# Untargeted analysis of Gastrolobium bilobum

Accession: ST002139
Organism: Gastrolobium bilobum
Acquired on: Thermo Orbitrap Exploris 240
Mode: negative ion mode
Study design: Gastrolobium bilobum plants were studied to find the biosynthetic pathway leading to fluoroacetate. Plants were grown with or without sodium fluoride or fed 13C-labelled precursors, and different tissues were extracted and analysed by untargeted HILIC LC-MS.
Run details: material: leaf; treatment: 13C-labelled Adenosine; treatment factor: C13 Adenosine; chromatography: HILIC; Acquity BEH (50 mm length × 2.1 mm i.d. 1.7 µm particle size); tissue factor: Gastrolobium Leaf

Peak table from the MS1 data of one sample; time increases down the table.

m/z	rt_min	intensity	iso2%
156.0778	2.34	7.5e4	-
327.0308	2.34	6.2e4	-
260.0469	2.34	5.2e4	-
131.0826	2.34	3.7e5	-
347.2162	2.34	2.3e5	-
393.2216	2.34	2.3e5	-
319.0347	2.34	1.5e5	-
567.3333	2.34	1.3e5	-
174.1016	2.34	1.2e5	-
405.1014	2.34	1.1e5	-
445.1929	2.34	9.0e4	-
309.0793	2.34	6.2e4	-
344.9790	2.34	5.8e4	-
219.1100	2.34	1.3e5	-
321.0352	2.34	1.1e5	-
182.9991	2.34	9.8e4	-
146.0346	2.34	6.8e4	-
447.1408	2.34	6.6e4	-
323.0305	2.34	6.4e4	-
80.0016	2.34	6.1e4	-
273.0292	2.34	5.7e4	-
449.1412	2.34	5.2e4	-
389.0227	2.35	5.8e4	-
227.0606	2.35	7.1e4	-
387.0223	2.35	6.5e4	-
89.0244	2.35	4.9e5	-
275.0296	2.35	6.2e4	-
290.9527	2.35	5.5e4	-
160.8927	2.35	4.6e4	-
129.9758	2.35	9.2e4	-
79.0176	2.35	5.1e4	-
197.9631	2.35	4.9e4	-
234.8721	2.35	4.9e4	-
93.0206	2.36	1.4e5	-
135.0425	2.36	5.0e4	-
239.9031	2.36	7.0e4	-
173.9262	2.36	6.1e4	-
184.8897	2.36	4.5e4	-
292.9814	2.36	9.1e4	-
190.8883	2.36	8.7e4	-
104.9290	2.36	8.0e4	-
392.8373	2.36	4.6e4	-
148.9391	2.37	2.4e5	-
130.9397	2.37	1.7e5	-
344.8509	2.37	1.6e5	-
488.7886	2.37	9.8e4	-
182.9994	2.37	8.9e4	-
357.8496	2.37	7.2e4	-
150.9164	2.37	6.4e4	-
335.8911	2.37	6.3e4	-
351.8673	2.37	6.2e4	-
199.0069	2.37	5.0e4	-
257.9135	2.37	4.5e4	-
235.9261	2.37	3.0e5	-
338.8590	2.37	2.8e5	-
102.9335	2.37	1.9e5	-
209.9190	2.37	1.9e5	-
150.9345	2.37	1.1e5	-
408.8465	2.37	1.1e5	-
490.7851	2.37	9.4e4	-
388.8416	2.37	6.6e4	-
202.0733	2.37	6.0e4	-
165.9291	2.37	5.1e4	-
330.8302	2.37	4.6e4	-
285.9085	2.37	1.3e5	-
196.9219	2.37	8.7e4	-
211.9145	2.37	7.1e4	-
100.9049	2.37	6.7e4	-
359.8452	2.37	5.8e4	-
225.8973	2.37	5.7e4	-
207.9311	2.37	4.8e4	-
260.9163	2.37	1.4e5	-
486.7894	2.37	7.2e4	-
198.8948	2.37	6.8e4	-
262.9117	2.37	6.4e4	-
390.8398	2.37	5.1e4	-
163.9135	2.37	4.9e4	-
410.8424	2.38	7.3e4	-
266.8824	2.38	4.9e4	-
193.9267	2.38	5.2e4	-
406.8466	2.39	6.0e4	-
328.9038	2.39	9.1e4	-
240.8708	2.39	5.1e4	-
159.8868	2.39	1.1e5	-
288.9546	2.40	5.2e4	-
102.9488	2.40	7.8e4	-
108.9356	2.40	5.4e4	-
68.0016	2.41	1.2e5	-
100.9050	2.41	7.1e4	-
157.8719	2.41	4.9e4	-
259.0436	2.41	2.1e5	-
299.9191	2.41	9.2e4	-
136.8631	2.42	4.7e5	-
276.0337	2.42	2.8e5	-
229.0089	2.42	6.2e4	-
226.8012	2.42	4.6e4	-
98.9068	2.42	1.9e5	-
282.0709	2.42	5.1e4	-
93.0079	2.42	4.6e5	-
260.0890	2.42	1.7e5	-
161.0456	2.42	4.8e4	-
182.9781	2.43	1.2e5	-
184.9929	2.43	1.1e5	-
142.8966	2.43	7.8e4	-
164.9570	2.43	7.6e4	-
228.9791	2.43	6.2e4	-
100.9051	2.43	6.1e4	-
264.8818	2.43	5.8e4	-
234.7613	2.43	5.8e4	-
224.8035	2.43	5.3e4	-
230.7662	2.43	4.9e4	-
248.9604	2.43	7.6e4	-
161.8846	2.43	7.5e4	-
212.8817	2.43	4.5e4	-
358.9685	2.43	4.9e4	-
144.8944	2.43	4.7e4	-
326.9034	2.44	1.7e5	-
129.9758	2.44	1.4e5	-
66.0098	2.44	9.7e4	-
394.8907	2.44	9.1e4	-
155.8742	2.44	8.8e4	-
79.0176	2.44	5.4e4	-
474.8343	2.44	4.7e4	-
93.0079	2.44	4.6e5	-
232.7640	2.44	6.9e4	-
138.8602	2.44	8.8e4	-
210.8841	2.45	6.5e4	-
247.9599	2.45	5.4e4	-
242.9435	2.45	5.3e4	-
182.9986	2.45	1.1e5	-
349.8672	2.45	6.1e4	-
146.0347	2.45	5.3e4	-
376.8123	2.45	4.9e4	-
146.9660	2.45	5.6e5	-
89.0244	2.45	4.6e5	-
197.9632	2.45	2.1e5	-
145.9418	2.45	5.3e4	-
408.8231	2.45	5.2e4	-
113.9889	2.45	1.1e5	-
199.0069	2.45	4.6e4	-
68.9960	2.46	1.2e5	-
93.0079	2.46	5.1e5	-
340.8356	2.46	7.5e4	-
182.9778	2.46	1.3e5	-
112.9373	2.46	8.7e4	-
228.9791	2.46	6.6e4	-
189.9315	2.46	1.6e5	-
404.8462	2.46	9.8e4	-
320.8864	2.46	9.8e4	-
290.9810	2.46	9.0e4	-
196.8943	2.46	7.1e4	-
280.9522	2.46	5.3e4	-
388.8741	2.46	4.8e4	-
258.9159	2.47	2.8e5	-
386.8413	2.47	1.9e5	-
472.8337	2.47	1.1e5	-
182.9735	2.47	5.5e4	-
182.9992	2.47	1.2e5	-
334.8634	2.47	7.5e4	-
168.9894	2.47	5.2e4	-
336.8587	2.47	4.6e5	-
172.8678	2.47	2.6e5	-
224.9087	2.47	1.6e5	-
199.8869	2.47	1.6e5	-
189.8581	2.47	1.2e5	-
128.8781	2.47	7.4e4	-
256.9552	2.47	5.3e4	-
170.8708	2.47	3.9e5	-
136.9098	2.47	2.7e5	-
163.9288	2.47	1.3e5	-
153.9000	2.47	9.4e4	-
335.8619	2.47	7.3e4	-
178.9043	2.47	6.8e4	-
275.9061	2.47	5.5e4	-
307.8559	2.47	4.6e4	-
450.8389	2.48	9.9e4	-
372.8963	2.48	9.5e4	-
353.8488	2.48	6.3e4	-
328.8272	2.48	6.1e4	-
294.9536	2.48	5.7e4	-
174.8649	2.48	5.5e4	-
408.9339	2.48	4.8e4	-
189.8891	2.48	4.6e4	-
235.9261	2.48	4.9e5	-
226.9660	2.48	3.3e5	10
190.8883	2.48	1.2e5	-
175.9687	2.48	1.1e5	-
340.9462	2.48	8.5e4	-
275.8797	2.48	8.0e4	-
191.9322	2.48	7.7e4	-
335.8908	2.48	6.7e4	-
192.8904	2.48	5.3e4	-
246.9597	2.48	5.1e4	-
159.8938	2.48	5.0e4	-
308.8637	2.48	5.0e4	-
294.8800	2.48	4.3e5	45
289.9490	2.48	3.2e5	31
321.8990	2.48	3.1e5	19
130.9836	2.48	2.1e5	-
418.8895	2.48	2.0e5	27
